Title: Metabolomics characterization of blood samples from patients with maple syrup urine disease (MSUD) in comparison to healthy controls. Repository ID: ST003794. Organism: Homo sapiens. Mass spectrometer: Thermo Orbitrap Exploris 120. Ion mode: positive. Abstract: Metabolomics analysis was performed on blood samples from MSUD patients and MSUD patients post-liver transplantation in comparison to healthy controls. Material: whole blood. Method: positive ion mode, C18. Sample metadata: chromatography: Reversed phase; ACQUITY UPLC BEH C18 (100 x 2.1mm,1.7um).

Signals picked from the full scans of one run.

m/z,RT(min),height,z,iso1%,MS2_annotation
137.046,0.58,2.2e8,1,6,
84.081,0.58,1.2e8,-,-,
308.090,0.58,3.0e7,1,11,
119.090,0.58,1.6e7,1,9,
136.076,0.58,1.4e7,1,8,
150.058,0.59,1.6e8,-,-,Methionine; C5H11NO2S [M+H]+
133.032,0.59,3.6e7,-,-,C5H9O2S+
132.077,0.60,3.3e7,-,-,
121.122,0.61,2.9e7,-,-,
121.122,0.68,4.2e7,-,-,
159.014,0.68,1.5e7,-,-,
132.102,0.69,6.1e7,-,-,C6H14NO2+
72.081,0.69,4.2e7,1,5,
123.055,0.69,3.9e7,-,-,Nicotinamide; C6H6N2O [M+H]+
177.024,0.70,1.5e7,-,-,
348.069,0.74,2.3e7,1,11,
204.123,0.75,8.3e7,1,9,Acetylcarnitine; C9H18NO4 [M]+
150.058,0.76,2.2e8,1,5,
133.032,0.76,4.6e7,1,6,C5H9O2S+
121.122,0.76,2.6e7,-,-,
132.102,0.76,1.2e8,-,-,C6H14NO2+
123.055,0.76,1.1e8,-,-,C6H7N2O+
308.090,0.77,6.6e7,1,10,
123.055,0.81,1.5e8,1,6,C6H7N2O+
84.081,0.81,1.2e8,-,-,
80.050,0.81,1.7e7,-,-,
80.050,0.86,1.9e7,-,-,
86.097,0.87,6.5e7,-,-,
121.122,0.87,2.1e7,-,-,
137.046,0.88,4.9e8,1,6,
159.028,0.88,4.0e7,1,5,
175.001,0.90,5.2e7,1,7,
80.050,0.90,1.9e7,-,-,
86.097,0.91,8.8e7,-,-,
136.076,0.91,1.4e7,-,-,
86.097,0.94,1.2e8,1,6,
121.122,0.94,1.6e7,-,-,
84.081,0.99,1.2e8,1,7,
153.041,0.99,3.0e7,-,-,
86.097,1.01,1.9e8,-,-,
80.050,1.01,1.6e7,-,-,
136.076,1.02,3.2e7,-,-,C8H10NO+
84.081,1.04,1.1e8,-,-,
136.076,1.06,4.1e7,1,9,C8H10NO+
165.054,1.06,3.3e7,1,11,
123.044,1.06,1.9e7,1,8,
121.122,1.06,1.8e7,-,-,
80.050,1.06,1.7e7,-,-,
182.081,1.07,1.7e8,1,10,C9H12NO3+
132.102,1.08,8.1e8,1,0,C6H14NO2+
86.097,1.08,2.3e8,1,6,
133.105,1.08,5.9e7,1,3,
121.122,1.15,1.7e7,-,-,
86.097,1.19,1.9e8,-,-,
84.081,1.25,1.0e8,-,-,
137.046,1.33,3.2e8,1,0,
269.088,1.33,6.0e7,1,10,C10H12N4O5 [M+H]+
218.138,1.33,2.1e7,1,11,
138.049,1.33,1.9e7,1,3,
189.123,1.33,1.8e7,1,9,
152.057,1.33,1.5e7,1,6,C5H6N5O+
291.069,1.34,2.8e7,1,11,
307.043,1.35,4.5e7,1,11,
84.081,1.36,1.0e8,-,-,
121.122,1.37,3.0e7,-,-,
120.081,1.39,1.7e7,-,-,C8H10N+
80.050,1.41,1.8e7,-,-,
125.112,1.42,1.5e7,-,-,
121.122,1.43,3.3e7,-,-,
120.081,1.43,2.4e7,-,-,C8H10N+
84.081,1.46,9.1e7,-,-,
84.081,1.49,1.0e8,-,-,
120.081,1.49,3.8e7,-,-,C8H10N+
125.112,1.49,2.4e7,-,-,
80.050,1.49,1.9e7,-,-,
121.122,1.51,3.4e7,-,-,
125.112,1.52,3.7e7,-,-,
128.019,1.52,1.5e7,-,-,
120.081,1.53,4.9e7,-,-,C8H10N+
80.050,1.53,1.8e7,-,-,
84.081,1.55,9.9e7,-,-,
80.050,1.55,2.0e7,-,-,
121.122,1.57,3.3e7,-,-,
80.050,1.57,1.9e7,-,-,
125.112,1.61,2.1e8,-,-,
121.122,1.61,3.2e7,-,-,
84.081,1.62,1.1e8,-,-,
124.106,1.63,3.2e7,-,-,
171.117,1.64,5.0e8,1,10,
125.112,1.64,2.5e8,1,8,
107.080,1.64,1.8e7,1,9,
95.049,1.66,1.4e7,-,-,
84.081,1.69,1.0e8,-,-,
95.049,1.69,1.6e7,1,6,
166.086,1.70,7.8e8,1,10,C9H12NO2+
120.081,1.70,4.7e8,1,8,C8H10N+
103.054,1.70,5.9e7,1,9,
121.084,1.70,4.2e7,1,4,
121.122,1.72,3.4e7,-,-,
128.019,1.72,1.6e7,-,-,
80.050,1.77,1.8e7,-,-,
80.050,1.80,1.9e7,-,-,
84.081,1.83,1.0e8,-,-,
128.019,1.85,1.8e7,-,-,
128.019,1.88,1.7e7,-,-,
80.050,1.89,2.0e7,-,-,
121.122,1.90,2.8e7,-,-,
84.081,1.91,1.1e8,1,0,
84.081,1.99,1.2e8,-,-,
128.019,2.01,1.8e7,-,-,
128.019,2.08,1.8e7,-,-,
121.122,2.09,2.3e7,-,-,
121.122,2.15,2.2e7,-,-,
137.046,2.16,3.2e7,-,-,
128.019,2.17,1.8e7,-,-,
80.050,2.19,2.2e7,-,-,
82.538,2.20,2.1e7,-,-,
137.046,2.23,2.9e7,1,6,
84.081,2.26,1.3e8,1,0,
121.122,2.27,1.6e7,-,-,
121.122,2.31,1.7e7,-,-,
84.081,2.32,1.4e8,-,-,
232.154,2.37,1.2e8,1,12,C11H22NO4+
223.107,2.39,1.8e7,1,11,
220.118,2.39,1.7e7,1,11,pantothenic acid; C9H17NO5 [M+H]+
82.538,2.40,2.8e7,-,-,
84.081,2.41,1.4e8,-,-,
137.046,2.41,2.1e7,-,-,
128.019,2.41,1.6e7,-,-,
82.538,2.44,2.7e7,-,-,
121.122,2.44,2.4e7,-,-,
128.019,2.44,1.8e7,-,-,
84.081,2.45,1.6e8,-,-,
137.046,2.45,2.3e7,-,-,
247.129,2.45,3.5e7,1,11,aspartylleucine; C10H18N2O5 [M+H]+
128.019,2.47,1.7e7,-,-,
121.122,2.50,2.5e7,-,-,
137.046,2.51,2.4e7,-,-,
84.081,2.52,1.6e8,-,-,
128.019,2.54,1.8e7,-,-,
417.245,2.54,1.5e7,1,17,C17H33N6O6+
121.122,2.56,2.3e7,-,-,
84.081,2.60,1.7e8,-,-,
121.122,2.60,2.5e7,-,-,
128.019,2.60,1.9e7,-,-,
94.045,2.60,1.7e7,1,7,
82.538,2.61,3.0e7,1,1,
80.050,2.61,2.6e7,-,-,
82.066,2.61,1.5e7,-,-,
121.122,2.62,2.8e7,-,-,
94.045,2.62,1.5e7,-,-,
82.066,2.64,1.6e7,-,-,
188.070,2.67,2.6e8,1,12,
205.097,2.67,2.1e8,1,12,C11H13N2O2+
82.538,2.67,3.2e7,-,-,
80.050,2.67,2.8e7,-,-,
146.060,2.67,2.2e7,1,9,
82.066,2.67,1.8e7,1,8,
144.081,2.67,1.6e7,1,11,
128.019,2.68,2.1e7,-,-,
154.042,2.68,2.9e8,-,-,C8H9ClN+
156.038,2.68,9.8e7,-,-,
91.055,2.71,3.1e7,-,-,
117.057,2.71,2.1e7,1,7,
298.096,2.71,1.8e7,1,12,5'-methylthioadenosine; C11H15N5O3S [M+H]+
200.047,2.71,3.1e9,1,10,Fenclonine; C9H10ClNO2 [M+H]+
154.042,2.71,1.3e9,1,9,C8H9ClN+
118.065,2.71,1.3e8,1,9,C8H8N+
119.073,2.71,6.9e7,1,10,
141.010,2.71,2.6e7,1,9,C7H6ClO+
137.015,2.71,1.6e7,1,10,
91.055,2.72,3.0e7,1,8,
281.113,2.74,1.5e7,1,12,Asp-Phe; C13H16N2O5 [M+H]+
84.081,2.75,2.0e8,-,-,
82.538,2.77,3.0e7,-,-,
84.081,2.78,2.1e8,-,-,
121.122,2.78,3.3e7,-,-,
80.050,2.78,2.7e7,-,-,
84.081,2.81,2.1e8,-,-,
82.538,2.81,4.0e7,-,-,
227.175,2.81,3.8e7,-,-,C12H23N2O2+
80.050,2.81,2.8e7,-,-,
128.019,2.81,2.1e7,-,-,
82.066,2.81,1.9e7,-,-,
94.045,2.84,2.1e7,1,10,
128.019,2.85,2.2e7,-,-,
84.081,2.87,2.1e8,-,-,
84.081,2.90,2.0e8,-,-,
82.066,2.90,1.7e7,-,-,
82.538,2.91,4.1e7,-,-,
80.050,2.91,2.8e7,-,-,
114.092,2.98,1.8e8,1,7,
128.019,2.98,2.2e7,-,-,
82.066,3.01,1.7e7,-,-,
84.081,3.02,2.0e8,-,-,
121.122,3.02,3.0e7,-,-,
94.045,3.02,2.5e7,-,-,
82.538,3.03,4.0e7,-,-,
82.538,3.07,4.1e7,-,-,
114.092,3.08,1.1e8,-,-,
